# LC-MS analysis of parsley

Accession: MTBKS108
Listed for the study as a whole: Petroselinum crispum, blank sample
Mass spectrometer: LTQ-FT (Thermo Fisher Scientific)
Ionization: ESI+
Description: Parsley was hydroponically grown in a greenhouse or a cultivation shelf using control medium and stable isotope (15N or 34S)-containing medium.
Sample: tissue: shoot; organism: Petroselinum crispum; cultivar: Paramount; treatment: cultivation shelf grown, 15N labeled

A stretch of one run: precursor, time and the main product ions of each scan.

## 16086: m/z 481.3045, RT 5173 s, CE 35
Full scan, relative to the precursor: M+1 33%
+++ above 20% of base peak: m/z 339.3250,463.2792
++ 5-20%: m/z 419.2581

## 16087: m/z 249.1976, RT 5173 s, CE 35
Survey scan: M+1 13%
+++ above 20% of base peak: m/z 104.9870,123.0670
+ below 5%: m/z 172.9805,231.1893

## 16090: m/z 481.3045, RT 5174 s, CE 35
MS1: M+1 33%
+++ above 20% of base peak: m/z 463.3178,464.2431
++ 5-20%: m/z 419.1037,420.3177
+ below 5%: m/z 265.3125,309.3805,310.3710,366.1952,380.0829,384.8805,389.3661,394.3516,407.9736,422.7641,423.7941,436.1872,438.4096,440.8491,446.0072,447.0877,465.0705

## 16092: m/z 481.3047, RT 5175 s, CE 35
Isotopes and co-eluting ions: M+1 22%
+++ above 20% of base peak: m/z 339.4180,463.2962
++ 5-20%: m/z 419.2050
+ below 5%: m/z 265.2702,317.3226,340.4180,421.4337,437.4358

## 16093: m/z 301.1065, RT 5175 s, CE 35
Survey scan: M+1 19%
+++ above 20% of base peak: m/z 233.0096
++ 5-20%: m/z 286.0800
+ below 5%: m/z 269.2392,282.1527,283.1432

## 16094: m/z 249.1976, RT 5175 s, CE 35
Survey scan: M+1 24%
+++ above 20% of base peak: m/z 104.9776,122.9564
+ below 5%: m/z 173.0287,231.2015

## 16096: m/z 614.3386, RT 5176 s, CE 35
+++ above 20% of base peak: m/z 553.4426,554.4567,555.5076,595.3624,596.4040
++ 5-20%: m/z 523.4991,535.4350,540.5018,541.3645,545.4435,556.3946,597.4631
+ below 5%: m/z 481.4477,482.3558,495.3442,496.3783,525.3267,536.4778,539.4738,542.4254,567.6068,598.4674

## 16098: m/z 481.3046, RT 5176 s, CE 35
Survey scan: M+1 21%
+++ above 20% of base peak: m/z 339.4017,463.2118
++ 5-20%: m/z 419.2776
+ below 5%: m/z 265.2495,421.2315,423.2990,445.2149

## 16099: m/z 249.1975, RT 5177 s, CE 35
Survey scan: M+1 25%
+++ above 20% of base peak: m/z 104.9785,122.9852
+ below 5%: m/z 114.9104,172.9163,231.0688

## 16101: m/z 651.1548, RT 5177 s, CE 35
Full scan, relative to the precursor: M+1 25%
+++ above 20% of base peak: m/z 271.0856,519.2276
++ 5-20%: m/z 491.7074,492.4603,565.1083
+ below 5%: m/z 313.1189,337.2513,373.3470,400.4265,403.3177,433.1646,475.1186,493.4284,501.2984,597.7078,604.2176,605.5526,614.7262,632.3452,633.3447,634.0726

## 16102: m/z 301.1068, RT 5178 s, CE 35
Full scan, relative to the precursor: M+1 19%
+++ above 20% of base peak: m/z 233.0337
++ 5-20%: m/z 286.0862
+ below 5%: m/z 269.1617,282.1795,283.1631,287.1578

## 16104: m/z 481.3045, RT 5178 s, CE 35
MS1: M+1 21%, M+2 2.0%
+++ above 20% of base peak: m/z 339.3645,463.2876
++ 5-20%: m/z 419.0652,462.6679
+ below 5%: m/z 265.2582,317.2490,340.3901,383.4521,436.4910,437.3667

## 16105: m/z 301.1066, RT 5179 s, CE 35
+++ above 20% of base peak: m/z 233.0088
++ 5-20%: m/z 286.0777
+ below 5%: m/z 269.2596,282.1797,283.1995,287.1324

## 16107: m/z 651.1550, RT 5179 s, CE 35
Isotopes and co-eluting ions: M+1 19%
+++ above 20% of base peak: m/z 271.0823,519.2504
++ 5-20%: m/z 491.3763,492.4647,565.2353,632.5255,633.5200
+ below 5%: m/z 251.1176,313.1012,361.1855,373.2023,399.4449,400.2551,403.2072,433.1035,475.1903,493.3962,501.2489,591.2546,619.6232

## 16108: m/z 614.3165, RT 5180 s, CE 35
+++ above 20% of base peak: m/z 540.3682,553.5473,554.4117,555.3962,595.3990,596.4173
++ 5-20%: m/z 541.3173,556.4995,597.3354
+ below 5%: m/z 479.3410,481.3376,482.4247,489.3000,495.2237,523.1734,535.4524,539.4370,542.3399,545.6179,568.2349,578.7126,598.4506

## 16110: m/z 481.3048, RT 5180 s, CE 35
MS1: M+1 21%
+++ above 20% of base peak: m/z 339.3303,463.1990
++ 5-20%: m/z 419.2568
+ below 5%: m/z 265.2178,317.1665,351.1517,423.3728,435.1375,445.3775,453.1420,463.8604

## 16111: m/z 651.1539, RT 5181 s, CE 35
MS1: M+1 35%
+++ above 20% of base peak: m/z 271.1100,519.1295
++ 5-20%: m/z 433.0999,492.4596,565.1242,632.5676,633.6448
+ below 5%: m/z 276.3452,373.2640,399.3793,400.1992,403.3171,475.1990,493.2928,501.1522,561.2786,587.1856,604.1612,615.4846

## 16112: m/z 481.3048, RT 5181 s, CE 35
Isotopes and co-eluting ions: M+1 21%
+++ above 20% of base peak: m/z 339.3653,340.3158,463.2866,464.2613
++ 5-20%: m/z 419.1399,420.1160,436.4415
+ below 5%: m/z 155.0912,251.2375,308.2982,317.2118,318.2901,322.2750,351.2386,388.1425,401.4540,421.3797,423.3713,432.1818,437.3008,465.2204,474.7376

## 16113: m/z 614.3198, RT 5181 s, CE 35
+++ above 20% of base peak: m/z 553.3256,554.4528,555.4244,595.3804,596.4665
++ 5-20%: m/z 481.4074,535.3889,540.4009,541.4077,556.4152,597.5272
+ below 5%: m/z 349.0939,496.4792,522.9998,523.6243,536.4441,539.5008,542.3929,545.7708,577.4267,598.4045,599.9201

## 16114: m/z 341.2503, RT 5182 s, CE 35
+++ above 20% of base peak: m/z 323.2987
++ 5-20%: m/z 121.0990,247.2842
+ below 5%: m/z 107.0049,109.0742,135.0742,143.0113,149.0537,151.1070,157.1620,169.0666,173.0430,183.0930,187.1708,201.1364,231.1493,245.2578,259.1963,285.2958,295.3563,299.2784,305.2954

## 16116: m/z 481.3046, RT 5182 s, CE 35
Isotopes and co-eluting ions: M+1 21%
+++ above 20% of base peak: m/z 339.3179,463.2320
++ 5-20%: m/z 419.4046
+ below 5%: m/z 317.2469,351.2724,418.7515,436.7566

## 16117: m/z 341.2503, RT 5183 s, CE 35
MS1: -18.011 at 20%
+++ above 20% of base peak: m/z 323.2853
+ below 5%: m/z 107.0412,109.0846,121.0680,135.1170,142.9082,149.1451,157.0442,159.0815,161.0083,169.1207,173.0807,183.0570,187.0481,201.1953,203.1562,245.2181,259.1034,295.2963,305.1893,313.2757

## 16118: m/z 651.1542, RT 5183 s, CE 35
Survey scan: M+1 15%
+++ above 20% of base peak: m/z 271.0601,519.1756
++ 5-20%: m/z 492.3782,565.1502,633.4578
+ below 5%: m/z 345.2912,367.2330,373.3397,399.1642,403.1953,433.0475,475.1390,491.4233,501.1289,606.8629,614.6560,632.5246

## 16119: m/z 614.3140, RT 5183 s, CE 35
+++ above 20% of base peak: m/z 541.4355,554.3785,555.3831,595.4321,596.4807
++ 5-20%: m/z 481.3574,540.4329,553.3384,556.3055,597.4886
+ below 5%: m/z 479.3091,482.4001,483.7834,523.4904,524.4828,532.9388,535.5406,536.4377,542.4455,568.3826,577.3287,582.4402

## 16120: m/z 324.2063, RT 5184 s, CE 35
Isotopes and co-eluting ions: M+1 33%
+++ above 20% of base peak: m/z 268.1486
+ below 5%: m/z 212.0512

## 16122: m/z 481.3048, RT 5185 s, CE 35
+++ above 20% of base peak: m/z 339.4079,463.3710
++ 5-20%: m/z 419.1454,462.7027
+ below 5%: m/z 265.2574,309.2367,317.2165,351.2244,355.3530,393.3463,406.7938,421.3736,435.3789,458.6859

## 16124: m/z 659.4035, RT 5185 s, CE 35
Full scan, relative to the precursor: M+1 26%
+++ above 20% of base peak: m/z 517.4185,641.5385
++ 5-20%: m/z 615.3611
+ below 5%: m/z 237.2281,306.8026,353.1061,379.2563,397.4698,431.3472,499.5485,518.5308,561.5390,599.4123,612.3462,616.5583,640.7694

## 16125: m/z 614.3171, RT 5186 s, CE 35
+++ above 20% of base peak: m/z 540.4457,541.4819,553.3425,554.3358,555.4067,595.3852,596.4168
++ 5-20%: m/z 522.9422,535.5896,542.3461,556.4101,597.4583
+ below 5%: m/z 381.3545,405.4097,472.7827,479.3663,481.3713,483.3541,526.4531,543.2619,550.9998,577.3831

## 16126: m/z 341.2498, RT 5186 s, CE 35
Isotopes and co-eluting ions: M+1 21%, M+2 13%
+++ above 20% of base peak: m/z 323.2705
++ 5-20%: m/z 135.1377
+ below 5%: m/z 106.9555,121.1061,123.0248,142.9328,149.0664,151.1515,161.1146,169.0965,172.9828,183.1130,187.1756,211.2109,243.2186,245.2687,246.7711,259.1636,283.1619,285.1893,299.2446,305.3634

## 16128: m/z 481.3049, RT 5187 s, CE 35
+++ above 20% of base peak: m/z 339.3903,462.7578,463.4060
++ 5-20%: m/z 317.2484,419.1400
+ below 5%: m/z 253.1323,321.1188,323.2341,349.2298,351.2802,363.2848,393.4368,407.2046,421.4494,422.9473,433.9565,445.4147
